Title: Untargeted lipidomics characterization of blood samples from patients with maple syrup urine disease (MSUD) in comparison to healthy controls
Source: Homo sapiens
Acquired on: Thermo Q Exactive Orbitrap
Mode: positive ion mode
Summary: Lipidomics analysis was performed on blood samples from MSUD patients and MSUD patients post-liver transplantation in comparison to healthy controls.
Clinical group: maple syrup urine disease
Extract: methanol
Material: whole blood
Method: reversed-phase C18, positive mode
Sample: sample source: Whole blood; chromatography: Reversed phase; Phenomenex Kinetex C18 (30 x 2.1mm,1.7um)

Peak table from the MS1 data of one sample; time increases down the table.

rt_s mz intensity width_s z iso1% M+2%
175 538.518 6.3e6 4 - - -
175 738.541 4.1e6 5 1 48 15
175 520.508 2.7e6 4 - - -
175 844.651 1.4e6 9 1 53 -
175 1486.078 7.5e5 6 1 85 98
175 627.532 6.5e5 5 - - -
176 812.611 3.7e7 6 1 50 15
176 746.603 2.7e7 6 1 46 12
176 744.588 8.5e6 4 - - -
176 732.552 2.5e6 5 1 45 -
176 429.372 2.0e6 5 - - -
176 771.635 1.9e6 4 - - -
176 764.557 1.5e6 5 1 53 -
176 820.618 1.5e6 9 1 50 -
176 800.613 1.1e6 6 - - -
176 130.159 7.2e5 6 - - -
176 829.677 6.6e5 5 1 64 -
176 835.664 5.5e5 4 - - -
176 824.610 4.9e5 5 - - -
177 762.598 4.9e7 4 1 48 13
177 759.635 4.4e7 5 1 49 14
177 702.541 2.1e7 5 1 45 12
177 776.557 1.7e7 5 1 49 -
177 796.618 1.3e7 5 1 48 13
177 772.619 6.1e6 9 1 46 -
177 1337.864 5.7e6 5 1 78 -
177 838.628 4.1e6 6 1 48 15
177 1354.890 2.8e6 7 1 71 -
177 822.633 2.2e6 9 1 51 -
177 1328.875 1.3e6 4 - - -
177 820.652 7.3e5 4 - - -
179 788.614 1.4e8 5 1 49 13
179 752.557 9.9e7 5 1 48 14
179 785.651 5.5e7 5 1 51 -
179 537.534 1.7e7 4 1 37 -
179 728.557 8.8e6 6 1 44 -
179 184.073 5.6e6 5 - - -
179 846.667 2.0e6 6 1 41 -
179 610.183 1.8e6 4 1 51 38
179 185.057 7.8e5 5 - - -
179 159.041 7.5e5 6 - - -
179 734.604 5.7e5 4 1 55 -
179 758.603 4.6e5 5 - - -
179 826.570 3.9e5 5 - - -
179 800.553 3.0e5 12 1 40 -
179 197.151 2.6e5 6 - - -
179 854.676 2.4e5 5 - - -
180 811.666 1.4e8 5 1 53 -
180 778.572 2.5e7 5 1 49 -
180 796.583 6.0e6 5 1 52 15
180 814.629 5.4e6 4 1 52 -
180 595.587 1.1e6 5 - - -
180 515.412 8.3e5 5 - - -
180 833.647 7.7e5 5 - - -
180 848.647 7.4e5 5 1 51 -
180 864.644 2.4e5 7 - - -
181 746.568 2.7e7 4 1 47 13
181 773.651 1.3e7 4 - - -
181 837.681 3.5e6 5 1 57 -
181 831.692 2.6e6 6 1 51 -
181 772.583 2.4e6 5 1 44 -
181 766.573 2.4e6 6 1 49 -
181 532.438 2.1e6 5 1 42 -
181 716.557 1.4e6 7 - - -
181 804.587 1.1e6 5 1 52 -
181 634.539 1.1e6 5 1 41 -
181 1134.785 1.1e6 4 1 58 -
181 803.662 3.4e5 9 - - -
181 822.598 3.2e5 4 1 70 -
181 1108.769 2.8e5 5 - - -
181 573.465 2.5e5 5 - - -
182 799.667 2.6e7 4 1 53 -
182 749.623 5.9e6 4 1 26 -
182 972.732 4.0e6 4 - - -
182 680.478 3.8e6 7 - - -
182 824.649 2.7e6 6 1 34 -
182 829.677 1.1e6 5 1 58 -
182 1342.889 8.2e5 5 - - -
182 866.661 7.7e5 5 - - -
182 264.268 6.4e5 5 - - -
182 550.627 5.4e5 4 1 44 -
182 1363.874 2.8e5 6 - - -
182 874.663 2.5e5 6 1 65 -
182 792.588 2.4e5 5 - - -
182 696.649 2.3e5 5 - - -
184 780.588 3.7e7 5 1 48 19
184 1339.880 7.1e6 4 1 73 -
184 774.634 5.4e6 6 1 49 -
184 1356.906 3.5e6 5 1 80 40
184 610.539 2.3e6 4 1 37 -
184 660.553 2.5e5 4 - - -
185 813.682 3.7e8 5 1 53 -
185 787.667 1.3e8 5 1 51 14
185 730.572 1.5e7 4 1 45 13
185 835.664 2.9e6 6 1 55 -
185 636.554 2.2e6 4 1 44 -
185 816.645 2.0e6 4 1 53 -
185 871.735 1.9e6 8 1 51 -
185 850.666 1.4e6 5 1 39 -
185 851.636 8.5e5 8 1 66 -
